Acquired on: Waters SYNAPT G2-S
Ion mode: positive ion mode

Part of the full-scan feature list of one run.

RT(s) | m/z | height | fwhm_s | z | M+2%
234 | 283.189 | 1.4e3 | 7 | - | -
234 | 164.142 | 1.4e3 | 8 | - | -
234 | 209.133 | 1.4e3 | 8 | - | -
234 | 178.149 | 1.3e3 | 7 | - | -
234 | 275.148 | 1.3e3 | 7 | - | -
234 | 305.199 | 1.2e3 | 8 | - | -
234 | 281.195 | 1.2e3 | 5 | - | -
234 | 273.169 | 1.2e3 | 11 | - | -
234 | 275.219 | 1.2e3 | 8 | - | -
234 | 223.148 | 1.1e3 | 7 | - | -
234 | 239.146 | 1.1e3 | 11 | - | -
234 | 259.224 | 1.1e3 | 7 | - | -
234 | 241.019 | 9.9e2 | 10 | - | -
234 | 356.076 | 9.8e2 | 10 | - | -
234 | 295.216 | 9.6e2 | 7 | - | -
234 | 393.328 | 9.5e2 | 10 | - | -
234 | 195.116 | 9.4e2 | 6 | - | -
234 | 150.989 | 8.8e2 | 11 | - | -
234 | 437.270 | 8.7e2 | 3 | - | -
234 | 289.162 | 8.7e2 | 11 | - | -
234 | 429.276 | 8.6e2 | 7 | - | -
234 | 223.224 | 8.3e2 | 5 | - | -
234 | 317.076 | 7.4e2 | 11 | - | -
234 | 112.905 | 7.3e2 | 10 | - | -
234 | 349.298 | 7.3e2 | 16 | - | -
234 | 263.128 | 7.2e2 | 8 | - | -
234 | 331.179 | 7.0e2 | 14 | - | -
234 | 363.189 | 6.4e2 | 10 | - | -
234 | 291.146 | 6.3e2 | 7 | - | -
234 | 348.215 | 6.1e2 | 7 | - | -
234 | 272.281 | 6.0e2 | 7 | - | -
234 | 267.141 | 5.4e2 | 5 | - | -
234 | 193.101 | 4.8e2 | 8 | - | -
234 | 283.175 | 4.0e2 | 10 | - | -
234 | 469.364 | 3.5e2 | 7 | - | -
237 | 365.164 | 7.5e2 | 11 | - | -
246 | 277.236 | 1.3e3 | 15 | - | -
246 | 280.119 | 7.4e2 | 13 | - | -
247 | 150.026 | 1.6e3 | 8 | - | -
247 | 619.363 | 9.2e2 | 8 | - | -
